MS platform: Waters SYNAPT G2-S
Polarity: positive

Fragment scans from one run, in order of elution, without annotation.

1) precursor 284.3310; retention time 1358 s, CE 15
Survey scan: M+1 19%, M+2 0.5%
MZ	rel. int.
133.103	7
145.175	9
147.097	5
178.963	16
186.120	4
209.007	7
223.942	9
240.236	5
241.949	4
250.963	9
252.950	9
266.997	10
268.978	4
284.330	100

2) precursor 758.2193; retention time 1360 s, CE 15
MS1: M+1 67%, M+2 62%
MZ	rel. int.
147.066	19
207.032	24
221.085	28
281.051	100
282.051	32
283.047	12
326.966	17
341.017	46
342.020	14
355.069	18
415.037	14
416.037	10
429.088	16
758.216	15

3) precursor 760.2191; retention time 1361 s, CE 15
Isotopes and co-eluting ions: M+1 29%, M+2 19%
MZ	rel. int.
147.067	25
207.032	23
221.085	34
222.085	16
266.999	14
281.051	100
282.051	46
283.049	33
341.019	48
342.020	25
343.016	15
355.069	19
504.108	15
760.224	23

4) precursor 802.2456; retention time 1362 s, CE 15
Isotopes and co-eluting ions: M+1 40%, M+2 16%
MZ	rel. int.
109.027	67
164.148	67
204.138	56
287.780	64
449.777	67
482.058	72
492.410	74
507.387	67
517.400	79
578.288	100
593.599	82
665.421	62
777.591	72
788.047	85

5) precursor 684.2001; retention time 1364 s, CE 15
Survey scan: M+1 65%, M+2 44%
MZ	rel. int.
147.066	26
207.032	26
221.084	44
222.086	16
266.999	31
281.051	25
341.016	100
342.017	30
343.016	23
355.069	39
400.985	14
429.088	45
430.089	20
684.199	16

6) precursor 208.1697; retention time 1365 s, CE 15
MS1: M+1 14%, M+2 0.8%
MZ	rel. int.
120.081	3
137.082	3
148.075	4
151.097	4
154.123	3
162.092	14
163.096	7
176.107	17
177.117	14
178.122	44
179.126	5
192.138	84
193.144	65
208.170	100

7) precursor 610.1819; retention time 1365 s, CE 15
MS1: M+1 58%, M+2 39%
MZ	rel. int.
147.067	16
148.069	14
221.085	51
222.085	11
266.999	54
268.997	12
281.052	60
282.052	13
283.048	13
355.071	100
356.067	37
357.062	33
400.982	31
415.038	13

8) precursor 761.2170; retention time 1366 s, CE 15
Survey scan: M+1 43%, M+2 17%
MZ	rel. int.
147.068	19
149.047	23
221.084	48
222.086	21
266.999	19
281.051	100
282.049	37
283.048	71
341.017	49
342.017	24
343.016	50
355.069	20
356.072	17
505.104	16

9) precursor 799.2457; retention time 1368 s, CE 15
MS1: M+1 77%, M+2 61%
MZ	rel. int.
142.873	50
143.037	52
168.211	57
179.088	50
200.835	50
321.255	60
360.731	67
439.409	89
501.116	100
539.840	59
587.421	74
659.493	59
669.640	56
708.449	54

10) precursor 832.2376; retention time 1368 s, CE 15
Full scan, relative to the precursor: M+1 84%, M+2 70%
MZ	rel. int.
147.066	18
207.033	22
221.086	45
266.998	34
281.050	64
282.051	26
341.017	22
355.071	100
356.067	19
356.076	17
357.069	16
415.035	15
429.086	13
832.243	19

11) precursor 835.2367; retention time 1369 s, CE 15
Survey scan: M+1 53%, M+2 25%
MZ	rel. int.
207.033	37
209.030	21
221.083	56
222.086	19
266.999	20
281.050	50
282.052	26
283.048	38
341.020	18
355.069	100
356.071	47
357.066	87
359.067	16
418.031	20

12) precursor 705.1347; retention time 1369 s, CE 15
MZ	rel. int.
102.068	13
119.084	11
254.107	100
254.196	46
268.974	12
284.267	11
355.117	12
376.030	20
400.384	11
487.180	14
663.421	16
677.747	14
678.562	17
705.142	41

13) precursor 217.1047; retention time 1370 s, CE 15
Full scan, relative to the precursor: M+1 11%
MZ	rel. int.
115.056	47
144.092	57
156.163	93
162.092	36
162.129	89
168.947	100
187.096	34
187.128	45
191.119	70
200.142	32
204.133	52

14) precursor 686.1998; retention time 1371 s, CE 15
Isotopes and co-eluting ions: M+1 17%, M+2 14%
MZ	rel. int.
147.066	29
207.031	33
221.083	54
266.999	29
282.049	21
341.018	100
342.018	90
343.016	96
355.071	24
356.070	29
357.067	31
429.090	42
430.087	52
431.086	34

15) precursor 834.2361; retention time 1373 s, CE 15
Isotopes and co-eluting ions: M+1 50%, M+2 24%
MZ	rel. int.
147.066	22
207.032	25
221.084	54
222.082	19
268.001	24
281.051	100
282.050	41
283.049	26
341.017	38
355.065	54
355.073	74
356.070	67
357.069	66
834.233	22

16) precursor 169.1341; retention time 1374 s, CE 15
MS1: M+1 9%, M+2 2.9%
MZ	rel. int.
138.068	77
143.072	73
152.067	100

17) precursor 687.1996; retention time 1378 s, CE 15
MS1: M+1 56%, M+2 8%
MZ	rel. int.
207.032	36
209.031	38
221.087	38
227.202	34
326.986	32
341.017	87
342.015	55
343.014	100
343.024	46
344.012	48
356.070	44
357.068	36
430.091	51
431.084	35

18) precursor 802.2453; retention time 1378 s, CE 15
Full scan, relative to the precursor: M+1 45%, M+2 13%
MZ	rel. int.
154.124	100
160.904	81
184.073	91
207.030	65
239.099	65
278.822	67
287.187	60
465.005	88
469.360	67
531.413	60
584.134	63
623.549	63
665.435	93
777.672	70

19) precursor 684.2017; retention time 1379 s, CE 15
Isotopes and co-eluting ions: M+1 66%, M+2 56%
MZ	rel. int.
147.066	30
207.029	18
207.036	20
221.084	46
266.999	37
281.053	20
341.018	100
342.018	34
343.015	22
355.071	43
429.087	50
430.088	22
431.088	18
684.201	24

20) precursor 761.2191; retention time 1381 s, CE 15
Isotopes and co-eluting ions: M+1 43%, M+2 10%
MZ	rel. int.
147.067	35
150.825	29
207.031	28
281.051	100
282.049	75
283.049	57
284.047	27
327.961	20
341.018	24
342.021	31
343.015	47
444.871	98
505.105	24
761.217	40

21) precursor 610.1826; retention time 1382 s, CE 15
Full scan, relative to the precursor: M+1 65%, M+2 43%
MZ	rel. int.
147.065	12
221.085	31
266.997	55
268.003	13
281.051	40
326.966	9
327.963	9
355.069	100
356.066	22
356.072	24
357.060	12
358.071	7
400.985	17
401.983	7

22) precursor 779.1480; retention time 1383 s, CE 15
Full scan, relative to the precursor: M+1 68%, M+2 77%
MZ	rel. int.
345.050	6
357.064	6
394.291	4
460.814	5
490.294	4
507.442	7
509.457	4
519.437	5
527.717	4
537.482	9
700.062	7
765.153	4
777.624	6
779.145	100

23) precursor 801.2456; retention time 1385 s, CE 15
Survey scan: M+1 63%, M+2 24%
MZ	rel. int.
153.172	93
157.023	63
309.719	86
357.072	78
382.906	95
400.722	69
434.956	64
530.471	68
601.486	59
604.384	63
623.264	100
640.188	64
712.849	63
718.721	66

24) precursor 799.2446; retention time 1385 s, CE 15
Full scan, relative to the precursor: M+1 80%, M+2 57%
MZ	rel. int.
135.122	7
184.079	6
207.031	6
263.177	8
318.242	5
327.714	100
361.417	5
453.390	5
468.376	5
478.368	5
484.191	5
652.601	8
717.063	7
760.032	10

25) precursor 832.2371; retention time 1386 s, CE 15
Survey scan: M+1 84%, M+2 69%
MZ	rel. int.
147.066	15
207.032	27
221.085	69
266.998	32
267.999	19
281.050	82
282.054	29
283.048	19
326.969	14
341.016	36
355.070	100
356.069	43
357.067	29
832.240	22

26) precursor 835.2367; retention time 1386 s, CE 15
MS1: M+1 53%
MZ	rel. int.
147.064	29
207.034	21
221.083	55
223.082	22
266.999	34
281.052	67
282.050	48
283.048	46
341.019	23
343.017	25
355.071	100
356.071	51
357.067	52
402.979	21

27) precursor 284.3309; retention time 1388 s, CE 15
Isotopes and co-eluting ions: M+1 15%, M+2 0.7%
MZ	rel. int.
139.056	30
154.125	19
178.964	32
202.923	21
202.987	11
203.889	11
206.999	13
213.975	13
235.075	17
241.140	13
251.968	32
266.999	25
284.328	70
284.333	100

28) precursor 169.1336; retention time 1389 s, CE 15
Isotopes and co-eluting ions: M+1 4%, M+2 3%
MZ	rel. int.
124.088	96
135.081	79
136.112	58
156.996	100
157.086	75
169.133	75

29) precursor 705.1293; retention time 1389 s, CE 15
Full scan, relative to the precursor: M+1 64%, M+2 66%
MZ	rel. int.
112.895	8
145.063	5
171.117	4
316.010	7
338.133	6
355.072	7
380.791	5
397.888	4
414.798	4
446.999	5
519.376	4
671.397	11
693.171	7
705.128	100

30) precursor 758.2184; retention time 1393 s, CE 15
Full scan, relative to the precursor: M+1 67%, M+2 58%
MZ	rel. int.
147.066	27
207.033	23
221.084	32
281.051	100
282.051	26
283.047	12
326.965	10
341.017	49
342.017	16
355.069	20
429.088	14
430.088	8
503.105	11
758.223	15

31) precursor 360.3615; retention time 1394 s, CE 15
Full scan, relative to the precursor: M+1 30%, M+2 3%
MZ	rel. int.
105.033	5
118.901	6
119.084	14
152.917	7
188.032	6
215.872	5
247.015	7
259.260	12
268.298	46
268.307	14
303.135	5
304.910	6
343.019	6
360.360	100

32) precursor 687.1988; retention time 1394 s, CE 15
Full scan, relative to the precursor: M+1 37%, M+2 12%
MZ	rel. int.
147.066	41
148.066	37
207.032	38
209.033	35
221.084	67
267.002	33
283.052	30
341.014	74
342.017	61
343.016	100
344.017	45
430.090	36
431.086	70
687.201	35

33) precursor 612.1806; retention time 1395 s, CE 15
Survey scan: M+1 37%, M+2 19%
MZ	rel. int.
148.068	35
221.079	33
221.085	36
222.083	40
223.084	32
267.004	40
267.995	32
269.001	39
281.053	92
355.073	60
356.066	70
356.073	100
357.068	86
358.069	42

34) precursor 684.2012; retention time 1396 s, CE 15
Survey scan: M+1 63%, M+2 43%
MZ	rel. int.
147.067	24
207.032	36
221.085	44
266.999	27
281.049	20
324.986	15
341.017	100
342.019	44
343.017	20
355.070	48
400.983	11
429.087	51
430.087	26
684.203	16

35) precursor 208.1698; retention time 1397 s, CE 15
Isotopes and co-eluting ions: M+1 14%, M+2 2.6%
MZ	rel. int.
136.078	5
148.075	6
151.101	4
154.125	6
162.092	12
163.100	8
176.107	23
177.118	14
178.123	47
192.138	93
193.145	85
193.169	7
194.149	4
208.170	100

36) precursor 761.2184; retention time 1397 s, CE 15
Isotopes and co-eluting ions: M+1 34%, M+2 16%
MZ	rel. int.
147.066	46
149.046	33
207.033	52
221.084	70
281.050	100
281.055	71
282.050	89
283.048	78
326.968	32
341.014	28
342.018	42
343.017	44
344.016	32
431.085	35

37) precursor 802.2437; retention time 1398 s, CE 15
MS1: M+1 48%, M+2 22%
MZ	rel. int.
101.108	16
176.875	17
249.127	15
329.232	18
377.213	24
393.963	100
591.366	23
602.363	34
628.836	18
665.423	35
743.385	31
743.562	26
763.751	17
777.623	19

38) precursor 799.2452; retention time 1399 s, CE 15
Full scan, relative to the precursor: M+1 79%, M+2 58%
MZ	rel. int.
103.090	66
113.061	58
141.069	61
335.109	63
396.921	64
526.151	70
526.367	80
571.398	100
578.910	63
585.568	90
588.049	67
714.942	74
748.686	68
790.798	87

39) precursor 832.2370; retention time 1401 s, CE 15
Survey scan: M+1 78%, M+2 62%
MZ	rel. int.
147.065	11
207.032	18
221.085	39
222.084	12
266.999	34
281.050	58
282.051	10
326.966	10
341.018	29
355.070	100
356.069	37
357.066	27
429.085	10
832.237	11

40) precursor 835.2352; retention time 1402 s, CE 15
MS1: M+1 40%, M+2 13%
MZ	rel. int.
221.087	40
222.083	33
266.999	61
281.049	96
282.051	50
283.049	45
341.016	38
342.019	46
343.015	28
355.068	100
356.073	93
357.067	81
358.063	28
835.244	23

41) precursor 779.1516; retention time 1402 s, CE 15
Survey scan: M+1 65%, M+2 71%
MZ	rel. int.
112.897	12
255.732	4
325.740	4
355.085	7
449.267	5
507.443	4
509.442	10
523.475	15
549.492	4
617.385	5
700.850	5
702.407	7
779.143	100
779.161	64

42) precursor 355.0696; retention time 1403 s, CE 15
MZ	rel. int.
188.073	25
201.086	26
238.149	21
245.160	51
266.992	47
267.002	100
268.995	25
270.260	33
313.198	44
324.985	33
325.984	44
327.003	27
341.012	52
341.022	33

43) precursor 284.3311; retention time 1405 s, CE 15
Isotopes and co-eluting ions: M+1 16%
MZ	rel. int.
132.068	5
134.011	9
138.839	6
147.090	5
148.091	5
178.967	7
192.979	6
204.220	5
214.988	5
222.936	9
230.885	5
240.945	6
267.002	7
284.331	100

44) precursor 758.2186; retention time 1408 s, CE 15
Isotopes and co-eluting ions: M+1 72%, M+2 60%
MZ	rel. int.
147.067	22
207.032	21
221.084	31
222.086	9
281.051	100
282.052	27
283.045	10
326.964	20
341.018	45
342.017	11
355.069	11
415.035	15
429.089	16
503.108	14

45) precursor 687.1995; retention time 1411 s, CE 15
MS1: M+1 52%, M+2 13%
MZ	rel. int.
147.065	49
208.034	41
221.084	55
223.083	32
268.996	50
281.052	33
341.018	62
342.014	52
342.026	46
343.015	100
357.068	34
430.090	32
431.087	39
432.087	44

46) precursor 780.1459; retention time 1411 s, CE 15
MZ	rel. int.
483.335	16
524.483	11
533.101	23
537.480	16
623.100	22
642.883	13
682.903	13
689.418	14
702.438	18
740.168	20
742.877	12
765.788	15
780.141	100
780.154	83

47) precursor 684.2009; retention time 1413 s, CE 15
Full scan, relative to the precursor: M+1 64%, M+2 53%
MZ	rel. int.
147.066	25
207.033	46
221.085	35
266.998	35
281.050	32
341.017	100
342.018	34
343.013	22
355.070	42
356.069	15
357.066	11
429.088	46
430.087	21
431.083	13

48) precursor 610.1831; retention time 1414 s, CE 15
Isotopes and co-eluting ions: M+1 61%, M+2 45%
MZ	rel. int.
147.066	25
221.085	30
267.000	71
267.999	17
281.051	36
326.964	12
355.072	100
356.065	15
356.074	14
357.065	16
400.985	21
401.984	14
402.979	16
415.038	17

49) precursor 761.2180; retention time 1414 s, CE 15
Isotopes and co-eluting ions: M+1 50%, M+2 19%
MZ	rel. int.
207.034	44
221.085	54
266.998	30
281.050	100
281.055	62
282.050	43
282.057	39
283.050	80
326.960	27
328.961	28
341.015	32
342.019	53
343.015	55
416.037	33

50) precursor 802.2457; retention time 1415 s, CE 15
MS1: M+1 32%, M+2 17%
MZ	rel. int.
112.900	56
176.876	68
241.158	94
241.192	74
276.196	100
283.259	69
411.999	70
466.255	62
491.408	74
547.933	91
555.037	91
668.022	68
703.414	58
776.666	58

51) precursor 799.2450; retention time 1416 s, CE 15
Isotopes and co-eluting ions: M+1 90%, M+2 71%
MZ	rel. int.
119.910	55
129.827	45
265.923	80
325.969	71
338.769	80
356.771	100
454.353	75
530.211	48
728.131	56
760.539	73
769.567	65
779.287	44
785.065	49
797.712	53

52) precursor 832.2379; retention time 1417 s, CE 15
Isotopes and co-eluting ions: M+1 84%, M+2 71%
MZ	rel. int.
147.068	17
207.032	15
221.085	48
266.998	28
281.051	81
282.050	16
326.965	12
341.017	32
355.069	100
356.069	29
357.070	9
400.983	8
429.088	12
832.237	20

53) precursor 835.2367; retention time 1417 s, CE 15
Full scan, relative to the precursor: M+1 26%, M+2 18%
MZ	rel. int.
221.081	31
221.088	39
223.081	32
266.998	51
281.050	100
282.050	38
283.047	36
326.967	26
355.067	76
355.075	48
356.075	35
357.064	40
358.069	33
415.035	28

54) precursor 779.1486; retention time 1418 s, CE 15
MZ	rel. int.
203.188	7
313.909	5
418.404	6
523.465	15
536.418	7
567.218	6
618.461	9
653.666	10
684.921	5
732.596	5
739.330	5
772.394	5
777.507	5
779.146	100

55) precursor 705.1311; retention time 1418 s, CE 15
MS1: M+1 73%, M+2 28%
MZ	rel. int.
212.135	6
320.836	10
329.275	6
334.124	7
345.412	6
495.266	8
496.270	6
528.448	9
642.468	18
664.454	7
680.586	13
688.208	9
701.513	6
705.123	100

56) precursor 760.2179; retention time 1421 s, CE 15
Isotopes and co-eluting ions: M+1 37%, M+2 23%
MZ	rel. int.
147.066	24
207.033	28
221.085	31
281.052	100
282.053	47
283.046	16
283.053	21
326.965	18
327.968	16
341.018	26
342.015	18
343.015	27
355.069	17
760.215	21

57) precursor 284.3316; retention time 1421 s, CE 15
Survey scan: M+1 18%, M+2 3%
MZ	rel. int.
139.164	17
151.146	19
153.008	14
178.964	16
195.102	13
197.173	13
202.122	14
227.120	20
234.914	18
238.114	14
240.233	13
250.971	31
266.999	27
284.328	100

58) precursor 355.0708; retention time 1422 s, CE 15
MZ	rel. int.
119.088	29
144.107	35
176.035	45
190.998	33
217.745	39
250.967	48
252.967	100
266.992	36
266.998	27
268.002	62
315.927	36
327.004	52
339.192	36
341.015	89

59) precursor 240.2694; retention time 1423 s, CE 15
MZ	rel. int.
135.083	44
140.970	25
147.079	25
161.086	48
175.100	31
176.985	26
192.979	56
194.092	30
207.036	37
222.171	31
223.030	47
228.157	42
229.119	26
240.267	100

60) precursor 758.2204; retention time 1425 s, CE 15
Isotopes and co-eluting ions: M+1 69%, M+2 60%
MZ	rel. int.
147.066	24
207.033	20
221.085	32
266.999	15
281.052	100
282.053	23
283.049	21
326.964	21
341.016	37
341.023	26
342.018	16
343.016	12
355.070	19
415.037	19
